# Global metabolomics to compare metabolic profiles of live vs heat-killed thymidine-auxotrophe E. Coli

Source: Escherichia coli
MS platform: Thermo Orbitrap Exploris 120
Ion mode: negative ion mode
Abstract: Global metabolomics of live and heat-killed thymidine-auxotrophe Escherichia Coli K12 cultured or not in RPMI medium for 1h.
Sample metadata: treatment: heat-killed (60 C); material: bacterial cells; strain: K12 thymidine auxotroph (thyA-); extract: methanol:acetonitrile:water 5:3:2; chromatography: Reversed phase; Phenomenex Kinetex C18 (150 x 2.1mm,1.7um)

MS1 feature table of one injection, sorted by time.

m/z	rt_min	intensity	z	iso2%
288.839	0.57	1.7e5	-	-
260.826	0.57	1.6e5	-	-
258.825	0.57	1.6e5	-	-
182.862	0.57	1.6e5	-	-
191.020	0.57	1.5e5	-	-
206.870	0.57	1.5e5	-	-
228.804	0.57	1.3e5	-	-
234.802	0.57	1.3e5	-	-
231.803	0.57	1.2e5	-	-
650.066	0.57	1.2e5	-	-
198.809	0.57	1.1e5	-	-
138.890	0.57	1.1e5	-	-
212.887	0.57	1.0e5	-	-
254.827	0.57	9.9e4	-	-
100.934	0.57	9.7e4	-	-
179.056	0.57	9.4e4	-	-
187.885	0.57	9.3e4	-	-
259.827	0.57	9.3e4	-	-
212.104	0.57	9.2e4	-	-
88.988	0.57	9.2e4	-	-
232.802	0.57	9.1e4	-	-
110.985	0.57	8.7e4	-	-
269.830	0.57	8.3e4	-	-
285.796	0.57	8.2e4	-	-
159.845	0.57	8.1e4	-	-
283.799	0.57	8.1e4	-	-
235.800	0.57	7.8e4	-	-
186.887	0.57	7.7e4	-	-
262.823	0.57	7.3e4	-	-
158.847	0.57	7.3e4	-	-
508.566	0.57	7.1e4	-	-
234.799	0.57	6.9e4	-	-
323.029	0.57	6.8e4	-	-
142.974	0.57	6.8e4	-	-
236.804	0.57	6.7e4	-	-
256.825	0.57	6.6e4	-	-
190.892	0.57	6.6e4	-	-
187.098	0.57	6.4e4	-	-
234.920	0.57	6.4e4	-	-
252.893	0.57	6.4e4	-	-
266.826	0.57	6.1e4	-	-
232.798	0.57	6.1e4	-	-
233.803	0.57	6.0e4	-	-
284.798	0.57	5.8e4	-	-
230.849	0.57	5.6e4	-	-
252.924	0.57	5.4e4	-	-
130.957	0.57	5.3e4	-	-
173.082	0.57	5.0e4	-	-
286.794	0.57	5.0e4	-	-
203.092	0.57	5.0e4	-	-
332.846	0.57	5.0e4	-	-
202.803	0.57	4.8e4	-	-
126.965	0.57	6.3e5	-	-
194.906	0.57	5.0e5	-	-
180.860	0.57	3.4e5	-	-
210.931	0.57	3.0e5	-	-
190.863	0.57	2.7e5	-	-
170.829	0.57	2.7e5	-	-
178.859	0.57	2.6e5	-	-
377.086	0.57	2.3e5	1	42
146.867	0.57	1.9e5	-	-
80.002	0.57	1.7e5	-	-
211.929	0.57	1.5e5	-	-
179.860	0.57	1.4e5	-	-
234.914	0.57	1.3e5	-	-
228.835	0.57	1.3e5	-	-
236.799	0.57	1.3e5	-	-
182.857	0.57	1.3e5	-	-
229.835	0.57	1.3e5	-	-
230.801	0.57	1.2e5	-	-
170.832	0.57	1.2e5	-	-
233.800	0.57	1.2e5	-	-
257.826	0.57	1.1e5	-	-
200.806	0.57	9.8e4	-	-
259.808	0.57	9.7e4	-	-
161.842	0.57	9.7e4	-	-
156.866	0.57	6.9e4	-	-
180.856	0.57	6.7e4	-	-
345.799	0.57	6.7e4	-	-
246.825	0.57	6.7e4	-	-
179.857	0.57	6.5e4	-	-
209.787	0.57	6.4e4	-	-
148.864	0.57	6.4e4	-	-
288.908	0.57	6.3e4	-	-
282.801	0.57	6.3e4	-	-
268.801	0.57	6.2e4	-	-
213.926	0.57	6.0e4	-	-
238.796	0.57	5.9e4	-	-
159.066	0.57	5.8e4	-	-
122.970	0.57	5.6e4	-	-
214.924	0.57	5.5e4	-	-
187.061	0.57	5.4e4	-	-
260.822	0.57	5.4e4	-	-
272.883	0.57	5.3e4	-	-
238.801	0.57	5.2e4	-	-
191.056	0.57	4.9e4	-	-
128.035	0.58	5.5e5	-	-
159.965	0.58	4.5e5	-	-
189.861	0.58	4.3e5	-	-
306.077	0.58	1.1e5	-	-
154.869	0.58	1.0e5	-	-
193.854	0.58	9.9e4	-	-
173.046	0.58	6.5e4	-	-
228.852	0.58	6.4e4	-	-
288.791	0.58	6.1e4	-	-
289.789	0.58	6.0e4	-	-
217.854	0.58	5.6e4	-	-
344.040	0.58	2.1e5	-	-
216.854	0.58	1.6e5	-	-
119.947	0.58	1.4e5	-	-
161.914	0.58	8.0e4	-	-
280.785	0.58	7.3e4	-	-
256.094	0.58	5.9e4	-	-
277.785	0.58	5.2e4	-	-
87.009	0.59	1.4e5	-	-
170.911	0.59	5.0e4	-	-
402.011	0.59	2.3e5	-	-
192.959	0.59	5.5e4	-	-
153.869	0.60	5.3e5	-	-
201.802	0.60	3.7e5	-	-
103.040	0.60	2.5e5	-	-
193.816	0.60	2.0e5	-	-
150.890	0.60	1.7e5	-	-
403.959	0.60	5.3e4	-	-
155.866	0.60	3.0e5	-	-
361.993	0.60	1.0e5	-	-
152.887	0.60	5.6e4	-	-
203.799	0.60	5.3e4	-	-
423.993	0.60	5.2e4	-	-
120.032	0.60	4.1e5	-	-
270.797	0.60	5.3e4	-	-
74.962	0.61	1.1e5	-	-
152.884	0.61	5.8e4	-	-
118.969	0.61	4.0e5	-	-
215.033	0.61	2.3e5	-	-
244.898	0.61	8.2e4	-	-
258.913	0.61	5.9e4	-	-
227.077	0.62	4.4e5	-	-
280.979	0.62	4.0e5	-	-
104.954	0.62	3.6e5	-	-
178.973	0.62	3.2e5	-	-
101.024	0.62	2.2e5	-	-
93.021	0.62	1.8e5	-	-
164.957	0.62	1.8e5	-	-
320.971	0.62	1.7e5	-	-
388.959	0.62	1.6e5	-	-
306.956	0.62	1.5e5	-	-
163.061	0.62	1.5e5	-	-
184.960	0.62	1.2e5	-	-
402.974	0.62	1.1e5	-	-
179.056	0.62	9.9e4	-	-
324.922	0.62	9.0e4	-	-
456.946	0.62	8.3e4	-	-
292.940	0.62	7.7e4	-	-
320.935	0.62	7.5e4	-	-
119.035	0.62	7.2e4	-	-
111.020	0.62	6.5e4	-	-
374.943	0.62	6.0e4	-	-
406.925	0.62	6.0e4	-	-
633.035	0.62	6.8e5	1	-
687.007	0.62	6.1e5	1	-
348.966	0.62	5.7e5	-	-
590.989	0.62	5.6e5	1	-
362.982	0.62	5.2e5	-	-
413.003	0.62	5.0e5	1	9
430.969	0.62	4.3e5	-	-
642.981	0.62	4.1e5	-	-
444.985	0.62	3.5e5	-	-
266.963	0.62	3.5e5	-	-
282.958	0.62	3.3e5	-	-
715.039	0.62	3.2e5	-	-
512.972	0.62	3.2e5	-	-
334.951	0.62	3.1e5	-	-
710.968	0.62	2.7e5	-	-
464.959	0.62	2.7e5	-	-
594.975	0.62	2.5e5	-	-
526.988	0.62	2.5e5	-	-
330.964	0.62	2.5e5	-	-
494.970	0.62	2.5e5	-	-
416.953	0.62	2.3e5	-	-
498.957	0.62	2.3e5	-	-
480.991	0.62	1.9e5	-	-
792.971	0.62	1.9e5	-	-
282.976	0.62	1.9e5	-	-
686.924	0.62	1.8e5	-	-
580.960	0.62	1.7e5	-	-
676.978	0.62	1.7e5	-	-
268.960	0.62	1.6e5	-	-
364.961	0.62	1.5e5	-	-
350.945	0.62	1.5e5	-	-
364.979	0.62	1.5e5	-	-
350.963	0.62	1.5e5	-	-
252.947	0.62	1.5e5	-	-
260.976	0.62	1.5e5	-	-
608.991	0.62	1.4e5	-	-
432.966	0.62	1.4e5	-	-
618.936	0.62	1.4e5	-	-
604.921	0.62	1.3e5	-	-
198.975	0.62	1.2e5	-	-
778.956	0.62	1.2e5	-	-
566.944	0.62	1.2e5	-	-
336.948	0.62	1.2e5	-	-
432.948	0.62	1.2e5	-	-
316.979	0.62	1.2e5	-	-
446.982	0.62	1.1e5	-	-
112.015	0.62	1.1e5	-	-
470.962	0.62	1.0e5	-	-
124.002	0.62	1.0e5	-	-
402.938	0.62	1.0e5	-	-
399.980	0.62	9.7e4	-	-
700.940	0.62	9.4e4	-	-
336.930	0.62	9.3e4	-	-
484.941	0.62	9.2e4	-	-
888.990	0.62	9.2e4	-	-
171.027	0.62	8.8e4	-	-
682.937	0.62	8.7e4	-	-
418.951	0.62	8.5e4	-	-
185.043	0.62	8.4e4	-	-
590.905	0.62	8.3e4	-	-
467.967	0.62	8.3e4	-	-
418.933	0.62	8.1e4	-	-
118.016	0.62	8.1e4	-	-
246.960	0.62	8.1e4	-	-
514.969	0.62	8.1e4	-	-
484.977	0.62	8.1e4	-	-
754.911	0.62	7.7e4	-	-
682.974	0.62	7.6e4	-	-
514.951	0.62	7.5e4	-	-
127.997	0.62	7.3e4	-	-
500.936	0.62	6.4e4	-	-
764.940	0.62	6.0e4	-	-
453.952	0.62	5.9e4	-	-
332.996	0.62	5.8e4	-	-
123.019	0.62	5.6e4	-	-
472.958	0.62	5.2e4	-	-
200.973	0.62	4.9e4	-	-
508.985	0.63	7.2e5	1	-
262.976	0.63	7.0e5	-	-
560.978	0.63	5.5e5	1	-
701.023	0.63	5.1e5	-	-
427.019	0.63	4.9e5	1	-
672.992	0.63	4.2e5	-	-
546.962	0.63	4.0e5	1	-
628.965	0.63	3.8e5	1	-
478.975	0.63	3.8e5	-	-
495.006	0.63	3.7e5	1	16
410.987	0.63	3.4e5	-	-
396.972	0.63	3.3e5	-	-
492.990	0.63	3.1e5	-	-
574.994	0.63	3.0e5	-	-
509.022	0.63	2.9e5	-	-
388.984	0.63	2.3e5	-	-
412.967	0.63	2.3e5	-	-
769.010	0.63	2.2e5	-	-
656.997	0.63	2.1e5	-	-
532.947	0.63	2.0e5	-	-
552.991	0.63	2.0e5	-	-
320.997	0.63	2.0e5	-	-
576.973	0.63	2.0e5	-	-
724.984	0.63	2.0e5	-	-
634.994	0.63	1.9e5	-	-
783.026	0.63	1.9e5	-	-
658.976	0.63	1.9e5	-	-
614.950	0.63	1.8e5	-	-
470.987	0.63	1.8e5	-	-
306.981	0.63	1.7e5	-	-
485.003	0.63	1.7e5	-	-
374.969	0.63	1.7e5	-	-
806.986	0.63	1.6e5	-	-
754.994	0.63	1.6e5	-	-
662.963	0.63	1.6e5	-	-
456.972	0.63	1.4e5	-	-
860.959	0.63	1.3e5	-	-
538.975	0.63	1.2e5	-	-
577.009	0.63	1.1e5	-	-
562.994	0.63	1.0e5	-	-
567.006	0.63	1.0e5	-	-
446.964	0.63	1.0e5	-	-
591.025	0.63	1.0e5	-	-
620.978	0.63	8.6e4	-	-
341.109	0.63	8.4e4	-	-
644.960	0.63	8.2e4	-	-
562.957	0.63	8.2e4	-	-
586.955	0.63	7.9e4	-	-
518.967	0.63	7.3e4	-	-
398.951	0.63	7.2e4	-	-
596.955	0.63	7.0e4	-	-
576.952	0.63	6.7e4	-	-
562.936	0.63	6.4e4	-	-
200.955	0.63	6.3e4	-	-
668.958	0.63	5.9e4	-	-
95.025	0.63	5.7e4	-	-
528.967	0.63	5.2e4	-	-
740.895	0.63	5.0e4	-	-
318.974	0.63	4.9e4	-	-
263.013	0.63	4.5e5	-	-
165.077	0.63	4.2e5	-	-
248.997	0.63	3.5e5	-	-
398.988	0.63	2.7e5	-	-
403.000	0.63	2.5e5	-	-
268.942	0.63	2.5e5	-	-
156.991	0.63	2.3e5	-	-
696.953	0.63	1.8e5	-	-
317.977	0.63	1.7e5	1	-
303.961	0.63	1.3e5	-	-
600.934	0.63	9.1e4	-	-
600.970	0.63	6.8e4	-	-
299.006	0.63	6.8e4	-	-
480.954	0.63	6.6e4	-	-
481.983	0.63	6.1e4	-	-
658.955	0.63	6.0e4	-	-
289.946	0.63	5.0e4	-	-
549.971	0.63	5.0e4	-	-
328.984	0.64	1.4e5	-	-
142.975	0.64	1.2e5	-	-
442.956	0.64	5.2e4	-	-
75.009	0.64	2.4e5	-	-
336.043	0.64	1.9e5	-	-
98.025	0.64	1.4e5	-	-
248.960	0.64	1.3e5	-	-
99.009	0.64	5.4e4	-	-
384.966	0.65	5.3e4	-	-
434.010	0.65	2.2e5	-	-
385.964	0.65	8.7e4	-	-
284.991	0.65	5.6e4	-	-
103.040	0.65	6.4e5	-	-
410.048	0.65	3.2e5	-	-
396.033	0.65	2.9e5	-	-
187.098	0.65	2.7e5	-	-
203.092	0.65	2.4e5	-	-
137.036	0.65	2.2e5	-	-
158.939	0.65	1.2e5	-	-
185.082	0.65	1.1e5	-	-
215.092	0.65	1.1e5	-	-
246.017	0.65	1.0e5	-	-
143.071	0.65	9.6e4	-	-
253.069	0.65	7.0e4	-	-
100.934	0.66	5.9e5	-	-
96.970	0.66	7.2e5	-	-
166.994	0.66	5.2e5	-	-
121.030	0.66	1.4e5	-	-
129.976	0.66	8.5e4	-	-
239.078	0.66	8.0e4	-	-
220.965	0.66	5.6e4	-	-
452.959	0.66	5.1e4	-	-
450.944	0.67	1.5e5	-	-
152.978	0.67	1.5e5	-	-
254.926	0.67	1.0e5	-	-
466.975	0.67	8.1e4	-	-
586.918	0.67	6.3e4	-	-
285.083	0.67	5.4e4	-	-
504.915	0.67	5.0e4	-	-
302.969	0.67	1.9e5	-	-
518.931	0.67	1.1e5	-	-
312.095	0.67	7.5e4	-	-
370.957	0.67	6.9e4	-	-
572.939	0.67	6.4e4	-	-
96.970	0.68	6.7e5	-	-
181.009	0.68	5.6e5	-	-
115.921	0.68	5.3e5	-	-
316.984	0.68	3.9e5	-	-
134.047	0.68	2.6e5	-	-
382.956	0.68	2.4e5	-	-
368.940	0.68	1.6e5	-	-
234.981	0.68	1.6e5	-	-
384.973	0.68	1.4e5	-	-
132.923	0.68	9.7e4	-	-
101.934	0.68	9.0e4	-	-
131.944	0.68	8.6e4	-	-
490.936	0.68	7.5e4	-	-
436.964	0.68	6.3e4	-	-
116.921	0.68	5.2e4	-	-
314.969	0.68	2.4e5	-	-
286.937	0.68	8.9e4	-	-
408.933	0.68	8.0e4	-	-
504.952	0.68	7.3e4	-	-
476.921	0.68	5.9e4	-	-
558.924	0.68	5.1e4	-	-
288.953	0.68	5.0e4	-	-
130.944	0.69	6.3e5	-	-
160.936	0.69	2.7e5	-	-
246.981	0.69	2.3e5	-	-
300.953	0.69	1.8e5	-	-
436.928	0.69	8.7e4	-	-
340.945	0.69	8.7e4	-	-
422.949	0.69	8.1e4	-	-
166.994	0.69	4.7e5	1	-
120.032	0.69	4.1e5	-	-
113.022	0.69	1.3e5	-	-
354.925	0.69	5.7e4	-	-
218.950	0.69	2.1e5	-	-
232.966	0.70	3.5e5	-	-
194.906	0.70	1.8e5	-	-
84.991	0.70	5.2e5	-	-
204.971	0.70	1.6e5	-	-
302.963	0.70	8.5e4	-	-
102.957	0.71	1.4e5	-	-
258.942	0.71	7.5e4	-	-
161.936	0.71	6.9e4	-	-
286.974	0.71	6.8e4	-	-
